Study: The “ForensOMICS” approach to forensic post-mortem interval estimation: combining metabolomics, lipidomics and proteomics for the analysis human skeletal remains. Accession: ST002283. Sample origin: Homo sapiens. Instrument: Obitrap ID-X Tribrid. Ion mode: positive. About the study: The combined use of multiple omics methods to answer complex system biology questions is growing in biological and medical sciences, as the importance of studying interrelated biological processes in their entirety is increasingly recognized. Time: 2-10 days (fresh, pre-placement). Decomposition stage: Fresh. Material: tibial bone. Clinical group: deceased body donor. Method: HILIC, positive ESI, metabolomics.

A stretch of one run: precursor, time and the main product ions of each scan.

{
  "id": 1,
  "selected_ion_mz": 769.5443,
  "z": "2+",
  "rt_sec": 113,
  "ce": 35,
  "data": [[133.0853,1000],[134.0886,108],[177.1114,461],[221.1375,172],[309.1897,126],[341.3402,157],[385.3671,159],[761.5326,178],[762.0328,147],[1093.6647,102],[1125.8188,105],[1213.8734,108],[1257.8990,122],[1301.9235,99]]
}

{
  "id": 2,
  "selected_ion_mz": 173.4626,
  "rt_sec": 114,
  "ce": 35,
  "data": [[57.0696,924],[67.0892,861],[72.0440,1000],[138.8376,928],[154.1029,874],[155.9738,817]]
}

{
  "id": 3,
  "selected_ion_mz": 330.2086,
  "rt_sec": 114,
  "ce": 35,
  "data": [[60.9550,343],[61.9349,316],[67.0537,822],[68.9767,341],[81.0759,338],[93.0694,542],[98.9836,1000],[109.9079,321],[121.1007,338],[131.0565,378],[189.1113,442],[277.2142,824],[301.6884,391]]
}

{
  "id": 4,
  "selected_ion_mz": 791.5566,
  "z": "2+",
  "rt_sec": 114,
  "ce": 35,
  "data": [[133.0852,1000],[134.0887,136],[147.3582,94],[177.1114,477],[178.1145,136],[221.1373,254],[341.3406,106],[342.3432,121],[775.5671,116],[784.0469,172],[784.5477,178],[793.0608,475],[793.5618,167],[1390.9722,112]]
}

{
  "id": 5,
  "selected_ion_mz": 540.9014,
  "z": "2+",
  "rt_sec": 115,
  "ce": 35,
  "data": [[133.0852,1000],[147.3318,96],[147.3618,144],[173.4590,143],[177.1111,427],[209.1559,90],[221.1374,269],[265.1635,148],[283.1746,148],[406.2491,127],[668.5000,102],[696.4360,99],[1036.7679,211],[1037.7665,120]]
}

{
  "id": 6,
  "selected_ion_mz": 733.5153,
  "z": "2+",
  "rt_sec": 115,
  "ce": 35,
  "data": [[133.0852,1000],[134.0887,78],[173.4623,907],[177.1112,515],[199.1243,75],[221.1373,208],[309.1893,110],[313.3082,69],[336.2854,69],[357.3373,80],[563.3248,67],[725.5042,88],[1273.8860,81],[1456.5010,73]]
}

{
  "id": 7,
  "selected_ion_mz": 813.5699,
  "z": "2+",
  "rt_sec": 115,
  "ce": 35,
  "data": [[173.4640,559],[177.1113,1000],[199.1245,177],[221.1373,561],[229.6507,216],[265.1630,190],[341.3406,343],[353.2163,225],[385.3667,174],[805.0568,220],[805.5578,414],[813.5685,733],[1004.6075,167],[1212.8621,183]]
}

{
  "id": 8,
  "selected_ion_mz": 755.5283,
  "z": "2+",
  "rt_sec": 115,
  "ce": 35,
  "data": [[133.0852,1000],[177.1113,526],[199.1245,136],[221.1373,239],[229.6507,99],[251.6634,98],[265.1633,104],[313.3090,162],[353.2154,101],[357.3352,117],[747.5171,241],[755.5272,349],[1228.8647,99],[1229.8687,97]]
}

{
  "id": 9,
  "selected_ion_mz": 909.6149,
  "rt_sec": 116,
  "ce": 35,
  "data": [[114.8930,443],[121.8699,531],[183.8654,657],[265.1571,1000],[612.4823,772],[619.4401,784]]
}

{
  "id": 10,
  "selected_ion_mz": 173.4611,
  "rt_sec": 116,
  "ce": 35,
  "data": [[54.8927,1000],[91.0725,995],[99.0418,972],[123.0426,968]]
}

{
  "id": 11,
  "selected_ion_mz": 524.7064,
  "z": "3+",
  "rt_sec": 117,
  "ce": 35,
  "data": [[133.0852,1000],[155.0983,91],[173.4615,354],[177.1112,519],[199.1243,291],[221.1374,383],[243.1507,97],[283.1736,107],[313.3091,104],[353.2155,108],[397.2406,83],[507.4236,89],[591.3571,94],[635.3812,97]]
}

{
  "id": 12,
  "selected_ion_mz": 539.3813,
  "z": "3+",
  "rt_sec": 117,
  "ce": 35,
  "data": [[155.0983,141],[173.4580,364],[177.1113,1000],[199.1242,220],[221.1374,493],[229.6507,119],[243.1504,137],[265.1633,142],[309.1895,124],[313.3097,130],[353.2160,160],[591.3600,141],[679.4079,109],[876.6559,132]]
}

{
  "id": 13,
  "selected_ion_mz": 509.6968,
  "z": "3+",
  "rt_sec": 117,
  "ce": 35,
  "data": [[133.0852,1000],[147.3376,360],[147.3468,525],[147.3574,530],[147.3666,468],[147.3754,509],[173.4624,493],[177.1113,482],[221.1374,375],[340.2168,294],[351.1797,353],[492.4307,402],[726.4739,328],[886.3484,318]]
}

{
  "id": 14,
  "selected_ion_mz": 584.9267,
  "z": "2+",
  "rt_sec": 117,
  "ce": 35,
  "data": [[116.0523,121],[133.0852,435],[172.1145,398],[173.4615,1000],[177.1111,247],[199.1242,127],[221.1376,125],[248.8508,71],[337.1343,76],[373.5274,73],[411.3174,78],[780.8489,72],[992.5102,72],[1124.8143,71]]
}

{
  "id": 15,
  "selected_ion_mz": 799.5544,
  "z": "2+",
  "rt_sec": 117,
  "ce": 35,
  "data": [[133.0852,499],[173.4615,1000],[177.1114,203],[199.1246,85],[221.1381,113],[265.1639,116],[313.3094,94],[353.2148,109],[357.3354,107],[397.2507,87],[442.5714,93],[480.9370,90],[799.5513,233],[1328.9182,102]]
}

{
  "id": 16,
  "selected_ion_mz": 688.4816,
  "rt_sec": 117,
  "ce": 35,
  "data": [[87.0437,333],[89.0592,1000],[133.0855,327],[155.1282,287],[180.2333,276],[249.2276,291]]
}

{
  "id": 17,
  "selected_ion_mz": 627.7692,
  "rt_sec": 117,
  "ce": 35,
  "data": [[97.9862,776],[109.9842,780],[160.0926,829],[176.1694,722],[208.0500,690],[228.8471,747],[229.9849,767],[355.0686,1000],[491.5779,827],[514.2626,766]]
}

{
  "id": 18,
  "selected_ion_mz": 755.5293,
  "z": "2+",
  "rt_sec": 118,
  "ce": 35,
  "data": [[133.0851,1000],[173.4567,418],[173.4659,208],[177.1111,634],[221.1372,294],[265.1640,137],[313.3085,109],[353.2162,122],[357.3354,159],[747.0151,116],[747.5209,156],[755.5283,276],[960.5931,114],[1185.8406,106]]
}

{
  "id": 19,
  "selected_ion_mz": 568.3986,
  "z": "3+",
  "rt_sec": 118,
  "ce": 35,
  "data": [[173.4571,747],[173.4664,322],[177.1112,1000],[199.1245,365],[207.6376,146],[221.1374,582],[243.1504,239],[265.1638,212],[283.1743,192],[313.3091,185],[327.2000,134],[357.3358,280],[551.4488,183],[635.3843,166]]
}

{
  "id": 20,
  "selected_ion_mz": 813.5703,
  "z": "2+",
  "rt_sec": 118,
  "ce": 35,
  "data": [[173.4602,1000],[177.1113,312],[184.7803,82],[205.2225,88],[221.1369,157],[238.5621,97],[309.1898,102],[322.5021,84],[412.1493,102],[536.9294,97],[589.3224,95],[1169.8479,124],[1527.3341,108],[1547.1250,100]]
}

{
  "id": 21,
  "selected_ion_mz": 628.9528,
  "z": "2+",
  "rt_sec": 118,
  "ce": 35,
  "data": [[117.0903,130],[131.0697,70],[133.0852,1000],[155.0983,79],[173.4585,91],[177.1112,479],[199.1242,134],[221.1372,180],[309.1897,77],[341.3390,93],[679.4060,102],[767.4589,82],[1036.7627,100],[1212.8695,71]]
}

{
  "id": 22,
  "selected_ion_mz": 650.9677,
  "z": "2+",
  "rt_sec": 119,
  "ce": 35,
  "data": [[117.0903,242],[133.0852,1000],[173.4549,334],[173.4643,736],[175.0961,106],[177.1114,415],[199.1243,105],[221.1374,279],[229.6505,99],[240.5851,97],[265.1646,100],[283.1726,176],[797.4883,118],[1256.8961,131]]
}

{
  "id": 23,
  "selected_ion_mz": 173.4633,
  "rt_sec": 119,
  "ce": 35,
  "data": [[51.1346,766],[81.2129,1000],[82.3882,923],[82.4626,885],[125.0313,913],[129.5429,791]]
}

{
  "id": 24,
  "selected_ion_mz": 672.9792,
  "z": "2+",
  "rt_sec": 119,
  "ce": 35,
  "data": [[131.0696,96],[133.0852,1000],[173.4589,829],[173.4676,128],[177.1113,518],[199.1243,150],[221.1374,280],[239.1480,109],[309.1900,89],[341.3396,119],[872.5403,126],[1036.7617,86],[1300.9232,240],[1306.8746,101]]
}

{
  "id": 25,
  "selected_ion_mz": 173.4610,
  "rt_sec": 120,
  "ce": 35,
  "data": [[103.0296,838],[142.0077,1000],[147.8209,829],[166.8830,864]]
}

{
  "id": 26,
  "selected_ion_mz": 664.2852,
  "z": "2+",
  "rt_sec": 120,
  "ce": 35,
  "data": [[133.0854,393],[173.4562,1000],[173.4657,841],[290.2114,192],[439.2025,216],[440.2065,242],[495.2633,272],[496.2675,667],[552.3354,203],[608.3921,539],[795.6049,216],[880.2374,201],[969.6805,204],[1061.3041,235]]
}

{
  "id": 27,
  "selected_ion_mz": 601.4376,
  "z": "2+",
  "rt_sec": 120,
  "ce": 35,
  "data": [[117.0905,147],[133.0852,1000],[134.0884,185],[135.1006,148],[147.3551,197],[147.3650,182],[147.3859,145],[166.2211,150],[173.4635,236],[177.1110,353],[178.1152,149],[635.9753,163],[745.4187,169],[877.4915,152]]
}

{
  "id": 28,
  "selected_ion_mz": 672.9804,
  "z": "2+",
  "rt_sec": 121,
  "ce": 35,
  "data": [[133.0852,1000],[173.4573,804],[173.4666,394],[177.1113,460],[199.1239,148],[210.0746,88],[221.1371,243],[243.1508,102],[309.1895,109],[341.3393,93],[353.2167,103],[811.4893,111],[1300.9221,456],[1301.9220,128]]
}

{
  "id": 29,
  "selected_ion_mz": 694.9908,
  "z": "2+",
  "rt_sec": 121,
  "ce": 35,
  "data": [[133.0852,1000],[173.4541,134],[173.4633,882],[175.0956,101],[177.1112,602],[221.1380,163],[265.1629,135],[309.1900,109],[385.3671,106],[387.6232,99],[549.3169,98],[555.6494,106],[1344.9514,402],[1345.9464,121]]
}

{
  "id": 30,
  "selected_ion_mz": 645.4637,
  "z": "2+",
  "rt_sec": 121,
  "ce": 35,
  "data": [[117.0904,164],[133.0852,1000],[134.0884,236],[173.4609,323],[177.1114,485],[178.1150,173],[221.1374,162],[745.4183,189],[789.4423,157],[833.4677,303],[877.4923,220],[965.5451,183],[1101.7382,229],[1145.7789,162]]
}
